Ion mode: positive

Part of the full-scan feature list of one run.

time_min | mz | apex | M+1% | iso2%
13.93 | 110.019 | 2.1e1 | - | -
13.94 | 158.968 | 2.8e1 | - | -
13.94 | 145.959 | 2.5e1 | - | -
13.94 | 241.886 | 2.1e1 | - | -
13.99 | 243.887 | 3.6e1 | - | -
14.00 | 101.009 | 1.2e1 | - | -
14.00 | 115.968 | 2.7e1 | - | -
14.00 | 165.996 | 2.2e1 | - | -
14.01 | 140.999 | 3.9e1 | - | -
14.01 | 223.995 | 2.2e1 | - | -
14.02 | 186.984 | 3.8e1 | - | -
14.02 | 839.516 | 2.1e1 | - | -
14.02 | 614.488 | 1.8e1 | - | -
14.02 | 570.452 | 1.1e1 | - | -
14.02 | 112.089 | 9.2e0 | - | -
14.03 | 795.543 | 1.2e1 | - | -
14.04 | 138.966 | 9.1e0 | - | -
14.05 | 182.968 | 3.0e1 | - | -
14.05 | 243.891 | 4.4e1 | - | -
14.05 | 284.913 | 2.7e1 | - | -
14.05 | 241.889 | 2.5e1 | - | -
14.06 | 141.986 | 3.8e1 | - | -
14.06 | 137.967 | 1.1e1 | - | -
14.07 | 186.979 | 3.4e1 | - | -
14.07 | 839.495 | 2.3e1 | - | -
14.08 | 114.015 | 1.5e1 | - | -
14.09 | 526.434 | 1.3e1 | - | -
14.11 | 243.887 | 3.9e1 | - | -
14.11 | 141.989 | 3.4e1 | - | -
14.11 | 156.991 | 1.3e1 | - | -
14.12 | 138.982 | 1.3e1 | - | -
14.13 | 110.022 | 2.0e1 | - | -
14.13 | 286.906 | 1.0e1 | - | -
14.14 | 839.512 | 2.2e1 | - | -
14.14 | 399.310 | 1.1e1 | - | -
14.15 | 335.151 | 4.2e1 | - | -
14.15 | 243.892 | 3.6e1 | - | -
14.15 | 245.889 | 1.7e1 | - | -
14.15 | 284.919 | 1.7e1 | - | -
14.15 | 443.347 | 1.1e1 | - | -
14.15 | 856.502 | 1.0e1 | - | -
14.16 | 165.990 | 1.6e1 | - | -
14.16 | 478.440 | 1.4e1 | - | -
14.16 | 137.968 | 1.1e1 | - | -
14.16 | 333.161 | 1.0e1 | - | -
14.19 | 140.997 | 4.3e1 | - | -
14.19 | 112.521 | 3.5e1 | - | -
14.19 | 570.463 | 1.2e1 | - | -
14.20 | 182.967 | 3.9e1 | - | -
14.20 | 117.964 | 1.1e1 | - | -
14.20 | 422.379 | 9.1e0 | - | -
14.21 | 244.889 | 9.1e0 | - | -
14.21 | 466.435 | 8.5e0 | - | -
14.22 | 284.913 | 2.9e1 | - | -
14.22 | 101.508 | 1.4e1 | - | -
14.23 | 711.466 | 5.0e1 | - | -
14.23 | 223.994 | 2.8e1 | - | -
14.23 | 335.266 | 1.8e1 | - | -
14.24 | 141.986 | 4.5e1 | - | -
14.24 | 384.194 | 2.6e1 | 42 | -
14.24 | 497.311 | 2.5e1 | - | -
14.24 | 728.496 | 1.6e1 | - | -
14.24 | 165.994 | 1.5e1 | - | -
14.24 | 114.014 | 1.2e1 | - | -
14.25 | 158.970 | 1.9e1 | - | -
14.25 | 734.452 | 1.4e1 | - | -
14.25 | 620.603 | 1.1e1 | - | -
14.26 | 614.476 | 1.5e1 | - | -
14.26 | 546.506 | 1.2e1 | - | -
14.27 | 112.518 | 3.5e1 | - | -
14.27 | 482.412 | 1.5e1 | - | -
14.27 | 384.699 | 1.1e1 | - | -
14.27 | 101.072 | 2.3e1 | - | -
14.27 | 496.423 | 9.0e0 | - | -
14.28 | 223.987 | 2.5e1 | - | -
14.28 | 385.199 | 1.2e1 | - | -
14.28 | 156.992 | 1.1e1 | - | -
14.28 | 137.970 | 9.7e0 | - | -
14.29 | 186.981 | 3.8e1 | - | -
14.29 | 711.474 | 3.4e1 | - | -
14.29 | 549.413 | 2.6e1 | - | -
14.29 | 110.020 | 2.1e1 | - | -
14.29 | 241.890 | 2.1e1 | - | -
14.29 | 562.548 | 1.1e1 | - | -
14.29 | 102.129 | 8.6e0 | - | -
14.30 | 101.013 | 1.1e1 | - | -
14.30 | 746.567 | 1.0e1 | - | -
14.31 | 552.530 | 1.1e1 | - | -
14.31 | 554.552 | 1.1e1 | - | -
14.31 | 608.600 | 1.0e1 | - | -
14.32 | 615.409 | 3.2e1 | - | -
14.32 | 616.413 | 3.1e1 | - | -
14.32 | 223.992 | 2.7e1 | - | -
14.32 | 554.570 | 9.4e0 | - | -
14.32 | 649.420 | 9.1e0 | - | -
14.32 | 599.413 | 3.7e1 | - | -
14.32 | 617.416 | 3.6e1 | - | -
14.32 | 142.995 | 2.3e1 | - | -
14.33 | 466.434 | 1.7e1 | - | -
14.33 | 117.964 | 1.4e1 | - | -
